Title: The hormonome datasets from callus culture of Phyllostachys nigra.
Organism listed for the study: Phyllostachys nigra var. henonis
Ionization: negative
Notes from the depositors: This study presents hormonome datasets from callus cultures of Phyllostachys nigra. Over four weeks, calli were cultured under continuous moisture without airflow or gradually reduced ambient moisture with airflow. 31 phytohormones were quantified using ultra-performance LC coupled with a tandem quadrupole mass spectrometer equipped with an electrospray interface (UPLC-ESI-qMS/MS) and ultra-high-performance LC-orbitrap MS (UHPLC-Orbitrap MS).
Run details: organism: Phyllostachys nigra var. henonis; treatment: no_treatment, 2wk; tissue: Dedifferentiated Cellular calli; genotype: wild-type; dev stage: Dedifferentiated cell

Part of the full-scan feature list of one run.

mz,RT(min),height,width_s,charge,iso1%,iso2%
289.183,6.91,1.2e4,6,-,-,-
289.179,6.91,8.3e3,5,-,-,-
289.105,6.93,7.5e3,5,-,-,-
289.049,6.93,2.7e3,9,-,-,-
291.145,6.95,2.4e5,5,-,-,-
289.031,6.96,2.2e3,4,-,-,-
289.138,6.96,1.2e3,3,-,-,-
289.113,6.97,2.7e3,3,-,-,-
291.171,7.04,3.1e4,8,-,-,-
289.166,7.04,2.0e6,8,-,-,-
291.072,7.04,6.6e3,10,-,-,-
289.152,7.07,6.2e3,4,-,-,-
291.109,7.09,5.1e4,9,-,-,-
289.092,7.10,7.5e5,5,-,-,-
289.113,7.15,3.4e3,3,-,-,-
289.182,7.16,4.4e3,2,-,-,-
291.091,7.17,2.0e5,8,-,-,-
291.145,7.20,3.7e5,5,-,-,-
291.181,7.21,1.2e5,17,-,-,-
289.012,7.22,9.9e3,13,-,-,-
291.067,7.22,1.6e4,4,-,-,-
291.136,7.24,7.1e3,13,-,-,-
289.166,7.26,2.6e6,5,-,-,-
291.171,7.26,4.6e4,4,-,-,-
291.099,7.28,4.6e4,11,-,-,-
289.103,7.29,4.9e3,4,-,-,-
289.069,7.32,5.6e3,3,-,-,-
291.073,7.32,3.2e3,4,-,-,-
289.083,7.35,4.0e4,5,-,-,-
291.091,7.35,1.6e5,12,-,-,-
289.120,7.38,1.4e4,5,-,-,-
290.988,7.39,1.7e3,4,-,-,-
291.125,7.44,1.7e3,6,-,-,-
291.197,7.49,1.4e3,3,-,-,-
137.044,7.52,9.0e3,4,-,-,-
137.049,7.53,3.9e3,4,-,-,-
136.991,7.55,1.6e3,3,-,-,-
141.056,7.56,2.0e4,14,-,-,-
141.092,7.56,1.1e4,9,-,-,-
140.986,7.57,3.0e4,4,-,-,-
141.050,7.57,4.1e3,3,-,-,-
136.991,7.59,2.7e3,3,-,-,-
136.999,7.63,1.1e3,14,-,-,-
141.017,7.63,3.7e4,47,-,-,-
137.020,7.66,9.9e3,6,-,-,-
137.004,7.67,1.9e3,25,-,-,-
140.986,7.68,3.4e4,3,-,-,-
137.036,7.70,4.0e3,19,-,-,-
140.994,7.75,8.1e2,6,-,-,-
137.097,7.76,1.1e3,10,-,-,-
137.024,7.79,1.4e5,18,-,-,-
137.044,7.82,1.8e3,12,-,-,-
137.061,7.83,3.1e3,4,-,-,-
140.986,7.83,3.6e4,3,-,-,-
137.036,7.86,3.2e3,3,-,-,-
140.986,7.87,3.8e4,2,-,-,-
141.050,7.87,2.1e4,7,-,-,-
137.036,7.89,3.2e3,9,-,-,-
140.986,7.90,3.4e4,2,-,-,-
140.986,7.94,3.3e4,2,-,-,-
136.974,7.95,1.6e3,4,-,-,-
141.031,7.97,3.9e3,4,-,-,-
141.092,8.00,4.5e3,4,-,-,-
141.039,8.00,7.8e2,3,-,-,-
136.991,8.02,2.2e3,8,-,-,-
141.050,8.02,7.1e5,6,-,-,-
137.061,8.03,9.4e3,5,-,-,-
137.036,8.03,2.9e3,8,-,-,-
141.040,8.07,7.5e2,2,-,-,-
137.018,8.07,1.1e3,3,-,-,-
137.024,8.11,2.1e5,13,-,-,-
141.031,8.13,3.7e3,5,-,-,-
137.044,8.15,1.5e3,10,-,-,-
140.986,8.16,3.7e4,13,-,-,-
141.092,8.16,1.4e4,17,-,-,-
140.986,8.18,4.2e4,3,-,-,-
137.061,8.21,3.7e3,6,-,-,-
137.036,8.21,3.1e3,4,-,-,-
137.044,8.25,1.5e3,8,-,-,-
141.031,8.26,4.2e3,27,-,-,-
137.097,8.28,2.1e3,5,-,-,-
141.056,8.37,1.9e4,8,-,-,-
137.036,8.40,3.0e3,7,-,-,-
140.986,8.40,3.7e4,5,-,-,-
141.002,8.41,5.7e3,5,-,-,-
137.052,8.46,1.3e3,7,-,-,-
137.049,8.47,1.4e3,6,-,-,-
136.999,8.51,1.5e3,12,-,-,-
141.050,8.53,5.7e3,3,-,-,-
140.986,8.55,3.8e4,3,-,-,-
141.019,8.55,2.0e4,70,-,-,-
141.050,8.56,5.2e3,7,-,-,-
137.036,8.56,3.4e3,15,-,-,-
137.097,8.56,1.1e3,3,-,-,-
137.004,8.58,1.3e3,20,-,-,-
141.038,8.59,3.6e3,5,-,-,-
137.044,8.60,1.7e3,14,-,-,-
141.092,8.61,1.7e4,7,-,-,-
140.986,8.65,3.5e4,3,-,-,-
347.117,8.72,2.3e4,4,-,-,-
347.099,8.75,9.9e3,4,-,-,-
347.055,8.75,1.4e3,2,-,-,-
349.224,8.80,4.0e4,9,-,-,-
349.105,8.80,3.2e4,6,-,-,-
347.172,8.80,1.8e5,6,-,-,-
349.187,8.82,1.8e5,5,-,-,-
347.162,8.85,8.0e4,5,-,-,-
349.151,8.86,3.5e5,13,-,-,-
347.078,8.96,4.3e3,4,-,-,-
347.190,9.03,2.6e4,4,-,-,-
349.163,9.05,1.9e6,4,-,-,-
347.227,9.07,4.8e3,6,-,-,-
347.146,9.07,2.2e3,2,-,-,-
349.224,9.08,5.7e4,8,-,-,-
347.117,9.09,5.0e3,14,-,-,-
346.995,9.15,8.4e4,47,-,-,-
347.163,9.17,9.3e3,11,-,-,-
349.094,9.21,3.2e5,4,-,-,-
347.227,9.22,5.7e3,5,-,-,-
349.187,9.22,2.7e5,6,-,-,-
349.104,9.25,1.5e4,10,-,-,-
347.145,9.25,4.6e3,11,-,-,-
346.962,9.26,3.3e3,5,-,-,-
347.039,9.31,1.5e3,8,-,-,-
347.055,9.33,1.7e3,3,-,-,-
347.198,9.34,4.3e3,12,-,-,-
349.163,9.37,5.6e3,4,-,-,-
349.214,9.37,2.1e3,2,-,-,-
349.178,9.38,4.7e3,9,-,-,-
347.126,9.40,1.9e5,6,-,-,-
347.135,9.42,4.6e5,4,-,-,-
349.141,9.42,2.6e4,6,-,-,-
347.227,9.44,7.0e3,10,-,-,-
178.994,9.56,4.5e3,89,-,-,-
179.083,9.61,2.4e3,7,-,-,-
179.088,9.63,5.6e4,5,-,-,-
179.014,9.66,2.3e4,69,-,-,-
174.122,9.70,5.4e2,2,-,-,-
179.119,9.72,2.2e4,5,-,-,-
179.091,9.75,2.8e3,6,-,-,-
174.085,9.84,1.1e5,5,-,-,-
174.122,9.88,9.2e3,5,-,-,-
174.096,9.88,1.7e3,2,-,-,-
179.056,9.90,6.2e3,119,-,-,-
179.083,9.90,1.2e3,15,-,-,-
174.049,10.05,1.3e3,5,-,-,-
179.035,10.07,1.5e5,7,-,-,-
174.041,10.09,2.3e3,44,-,-,-
179.048,10.12,5.2e4,6,-,-,-
174.085,10.13,2.2e4,7,-,-,-
179.108,10.16,1.2e3,16,-,-,-
179.010,10.22,1.0e4,71,-,-,-
179.002,10.22,4.0e3,6,-,-,-
179.108,10.25,1.0e3,2,-,-,-
174.020,10.26,1.8e3,40,-,-,-
179.119,10.28,3.3e4,5,-,-,-
174.097,10.30,2.4e3,7,-,-,-
179.108,10.35,1.4e3,5,-,-,-
174.122,10.40,6.1e3,7,-,-,-
179.072,10.44,4.0e4,8,-,-,-
179.083,10.50,1.1e3,7,-,-,-
179.088,10.61,5.2e5,6,-,-,-
179.108,10.64,1.4e3,6,-,-,-
174.085,10.64,5.2e4,6,-,-,-
174.110,10.69,1.3e3,6,-,-,-
178.999,10.70,4.1e3,119,-,-,-
174.056,10.73,9.2e3,7,-,-,-
179.083,10.77,1.0e3,7,-,-,-
174.049,10.78,1.5e3,21,-,-,-
179.108,10.83,1.8e3,9,-,-,-
179.082,10.95,1.0e3,2,-,-,-
174.110,11.01,3.1e3,6,-,-,-
179.072,11.02,4.1e5,7,-,-,-
174.122,11.04,1.8e4,5,-,-,-
178.994,11.10,4.0e3,30,-,-,-
179.108,11.11,1.5e3,6,-,-,-
174.085,11.11,2.4e4,9,-,-,-
174.077,11.17,4.5e3,6,-,-,-
179.072,11.21,3.7e5,6,-,-,-
174.122,11.22,1.9e4,11,-,-,-
178.978,11.26,2.3e4,29,-,-,-
174.077,11.30,8.2e2,3,-,-,-
179.083,11.34,9.6e2,3,-,-,-
179.043,11.36,3.6e3,6,-,-,-
179.026,11.37,4.9e3,3,-,-,-
174.049,11.39,1.8e3,5,-,-,-
174.077,11.39,9.5e2,3,-,-,-
179.035,11.39,8.3e5,6,-,-,-
179.044,11.43,2.6e3,3,-,-,-
179.083,11.43,1.1e3,4,-,-,-
179.046,11.47,2.2e3,4,-,-,-
173.995,11.48,8.4e2,5,-,-,-
179.108,11.49,1.5e3,6,-,-,-
263.140,11.53,1.7e3,4,-,-,-
269.140,11.55,1.9e5,9,-,-,-
263.042,11.56,1.3e3,2,-,-,-
269.060,11.60,2.2e3,5,-,-,-
269.006,11.61,9.1e2,2,-,-,-
269.249,11.62,1.8e3,6,-,-,-
263.093,11.67,2.9e4,7,-,-,-
269.059,11.70,6.0e2,2,-,-,-
269.115,11.75,2.3e3,6,-,-,-
269.131,11.78,1.6e3,3,-,-,-
263.139,11.81,3.8e3,7,-,-,-
269.249,11.81,1.4e3,11,-,-,-
269.059,11.83,2.3e3,5,-,-,-
263.042,11.89,1.3e3,4,-,-,-
269.115,11.89,1.4e3,4,-,-,-
269.124,11.94,1.5e3,4,-,-,-
269.067,12.05,3.2e3,6,-,-,-
269.167,12.07,1.0e4,5,-,-,-
269.078,12.10,1.7e3,5,-,-,-
269.094,12.13,7.2e3,4,-,-,-
269.115,12.13,5.2e3,6,-,-,-
263.129,12.14,5.5e4,5,-,-,-
263.113,12.17,8.9e3,5,-,-,-
263.140,12.17,5.4e3,5,-,-,-
269.249,12.17,1.6e3,5,-,-,-
269.123,12.17,1.4e3,6,-,-,-
262.976,12.18,1.2e3,3,-,-,-
263.122,12.19,2.1e3,2,-,-,-
269.103,12.20,2.4e5,5,-,-,-
263.069,12.21,2.6e3,5,-,-,-
263.077,12.22,7.1e3,80,-,-,-
263.041,12.23,1.3e3,3,-,-,-
269.059,12.25,1.2e3,2,-,-,-
269.176,12.28,1.9e4,6,-,-,-
269.023,12.31,1.4e3,5,-,-,-
269.088,12.32,6.6e3,13,-,-,-
269.123,12.33,4.5e3,5,-,-,-
269.129,12.33,1.3e3,3,-,-,-
269.131,12.34,1.1e3,2,-,-,-
263.150,12.34,7.1e4,4,-,-,-
269.059,12.35,2.6e3,3,-,-,-
269.093,12.40,3.4e4,5,-,-,-
262.976,12.42,2.7e3,14,-,-,-
269.159,12.43,1.7e4,5,-,-,-
269.046,12.44,4.0e3,6,-,-,-
263.104,12.46,1.1e6,5,-,-,-
263.056,12.49,4.2e3,5,-,-,-
269.151,12.49,6.5e3,5,-,-,-
263.035,12.49,1.4e3,3,-,-,-
269.059,12.50,2.7e3,8,-,-,-
263.139,12.50,4.7e3,6,-,-,-
269.249,12.51,2.1e3,10,-,-,-
262.976,12.51,2.3e3,14,-,-,-
263.035,12.58,1.3e3,3,-,-,-
269.115,12.59,1.4e3,5,-,-,-
263.093,12.61,4.1e5,5,-,-,-
269.159,12.62,1.5e3,2,-,-,-
263.113,12.65,2.7e3,13,-,-,-
269.059,12.68,2.1e3,8,-,-,-
262.976,12.77,1.4e3,10,-,-,-
269.046,12.77,2.0e3,2,-,-,-
269.150,12.79,7.7e3,5,-,-,-
263.150,12.80,8.6e3,5,-,-,-
263.129,12.88,5.2e4,4,-,-,-
269.176,12.91,4.7e4,5,-,-,-
263.187,12.93,1.3e3,4,-,-,-
269.060,12.94,1.8e3,4,-,-,-
269.130,12.95,7.0e3,4,-,-,-
269.103,12.97,4.8e4,8,-,-,-
263.113,12.97,2.2e3,11,-,-,-
263.035,13.00,1.9e3,2,-,-,-
269.140,13.01,2.3e5,6,-,-,-
263.177,13.04,4.4e3,4,-,-,-
269.166,13.07,1.1e6,5,-,-,-
262.976,13.08,1.4e3,4,-,-,-
263.068,13.09,2.9e3,7,-,-,-
269.175,13.12,3.3e4,7,-,-,-
263.129,13.13,6.0e5,5,-,-,-
263.041,13.15,3.0e3,9,-,-,-
269.046,13.17,3.5e3,5,-,-,-
263.025,13.18,4.3e3,4,-,-,-
269.249,13.20,1.5e3,8,-,-,-
269.059,13.26,1.9e3,4,-,-,-
268.999,13.28,5.4e4,6,-,-,-
262.976,13.29,1.3e3,3,-,-,-
263.140,13.30,1.6e3,9,-,-,-
269.151,13.33,1.6e3,3,-,-,-
269.176,13.38,2.6e4,5,-,-,-
269.159,13.40,2.0e4,6,-,-,-
263.140,13.48,1.5e3,4,-,-,-
263.035,13.48,1.4e3,3,-,-,-
263.056,13.53,3.1e3,14,-,-,-
268.999,13.54,2.3e4,6,-,-,-
263.069,13.55,1.9e3,19,-,-,-
263.035,13.55,1.3e3,3,-,-,-
262.976,13.63,1.2e3,2,-,-,-
263.041,13.65,1.3e3,9,-,-,-
269.166,13.66,1.4e3,3,-,-,-
269.006,13.66,1.2e3,4,-,-,-
263.140,13.67,1.1e3,3,-,-,-
269.123,13.67,2.3e3,8,-,-,-
269.115,13.69,4.4e3,11,-,-,-
263.069,13.69,2.1e3,2,-,-,-
269.151,13.70,1.7e3,4,-,-,-
262.988,13.72,1.1e4,6,-,-,-
262.935,13.75,1.3e3,4,-,-,-
263.035,13.76,1.5e3,4,-,-,-
263.149,13.77,4.2e3,10,-,-,-
269.006,13.77,1.1e3,8,-,-,-
268.998,13.78,2.5e3,7,-,-,-
269.249,13.78,1.4e3,12,-,-,-
269.123,13.83,1.2e3,2,-,-,-
263.035,13.84,1.4e3,3,-,-,-
269.082,13.86,5.1e4,5,-,-,-
263.140,13.87,1.9e3,18,-,-,-
269.176,13.87,2.2e4,11,-,-,-
263.041,13.91,1.7e3,2,-,-,-
269.249,13.92,1.2e3,3,-,-,-
263.056,13.93,2.4e3,14,-,-,-
269.123,13.99,3.2e3,7,-,-,-
269.249,13.99,1.7e3,4,-,-,-
269.059,14.00,2.4e3,5,-,-,-
269.006,14.03,1.3e3,4,-,-,-
263.041,14.05,1.8e3,8,-,-,-
269.082,14.06,3.0e3,8,-,-,-
263.140,14.07,2.1e3,6,-,-,-
268.999,14.08,1.0e4,6,-,-,-
263.087,14.13,1.3e3,3,-,-,-
269.249,14.14,1.7e3,3,-,-,-
269.006,14.18,1.6e3,2,-,-,-
263.068,14.25,1.9e3,2,-,-,-
263.041,14.27,1.9e3,12,-,-,-
263.177,14.27,1.0e3,4,-,-,-
269.176,14.28,1.9e5,6,-,-,-
263.093,14.32,1.3e4,21,-,-,-
263.104,14.33,2.2e4,7,-,-,-
263.041,14.35,1.1e3,3,-,-,-
269.212,14.38,6.6e3,179,-,-,-
263.035,14.38,1.8e3,3,-,-,-
268.999,14.41,2.5e3,7,-,-,-
263.006,14.43,2.4e4,5,-,-,-
269.167,14.44,1.2e3,3,-,-,-
269.123,14.45,1.2e3,4,-,-,-
263.140,14.46,5.2e3,5,-,-,-
269.249,14.48,8.8e2,2,-,-,-
263.068,14.49,1.6e3,2,-,-,-
209.014,14.55,1.0e3,5,-,-,-
214.080,14.55,8.2e2,3,-,-,-
209.046,14.57,5.7e3,149,-,-,-
209.101,14.57,1.4e3,10,-,-,-
214.117,14.62,1.2e5,5,-,-,-
209.155,14.62,9.9e2,4,-,-,-
209.077,14.63,2.2e3,6,-,-,-
209.009,14.68,3.7e3,149,-,-,-
209.155,14.68,9.2e2,4,-,-,-
214.145,14.70,1.7e6,6,-,-,-
209.021,14.73,6.7e2,2,-,-,-
209.067,14.75,1.1e4,149,-,-,-
214.036,14.86,1.0e3,3,-,-,-
214.080,14.89,1.2e3,2,-,-,-
209.102,14.91,6.4e4,6,-,-,-
214.109,14.94,5.0e4,7,-,-,-
209.013,14.94,1.1e3,6,-,-,-
209.155,14.95,8.3e2,2,-,-,-
214.003,14.98,1.6e3,14,-,-,-
209.094,14.98,5.7e3,85,-,-,-
209.155,15.02,1.1e3,2,-,-,-
209.014,15.02,1.1e3,5,-,-,-
214.072,15.02,1.0e3,3,-,-,-
214.145,15.06,3.9e4,6,-,-,-
209.082,15.11,3.0e4,11,-,-,-
214.117,15.16,2.8e4,6,-,-,-
214.149,15.19,7.2e5,5,-,-,-
209.119,15.24,3.3e4,7,-,-,-
214.063,15.31,1.6e3,13,-,-,-
214.081,15.34,1.1e3,3,-,-,-
209.014,15.37,1.2e3,6,-,-,-
209.102,15.41,8.3e2,7,-,-,-
214.091,15.43,2.9e3,5,-,-,-
214.150,15.44,2.1e4,6,-,-,-
214.081,15.49,7.7e2,3,-,-,-
214.091,15.51,1.8e3,5,-,-,-
214.003,15.51,1.3e3,3,-,-,-
209.014,15.57,1.1e3,12,-,-,-
214.072,15.61,1.5e3,8,-,-,-
209.059,15.63,2.3e3,4,-,-,-
209.101,15.65,9.9e2,5,-,-,-
209.021,15.65,9.3e2,3,-,-,-
209.155,15.69,1.7e3,9,-,-,-
214.154,15.70,1.5e3,5,-,-,-
214.081,15.72,9.3e2,4,-,-,-
214.036,15.73,1.0e3,2,-,-,-
214.003,15.75,1.9e3,17,-,-,-
214.154,15.75,1.1e3,2,-,-,-
214.080,15.77,1.2e3,4,-,-,-
214.154,15.80,9.5e2,2,-,-,-
214.072,15.83,1.2e3,3,-,-,-
214.150,15.84,9.6e2,2,-,-,-
214.154,15.88,1.2e3,7,-,-,-
214.063,15.88,1.7e3,12,-,-,-
209.014,15.89,1.4e3,3,-,-,-
209.102,15.93,1.5e5,7,-,-,-
214.072,15.95,1.7e3,4,-,-,-
209.013,15.99,1.4e3,6,-,-,-
214.182,16.01,1.3e3,3,-,-,-
209.057,16.05,1.5e3,12,-,-,-
209.094,16.09,5.5e3,12,-,-,-
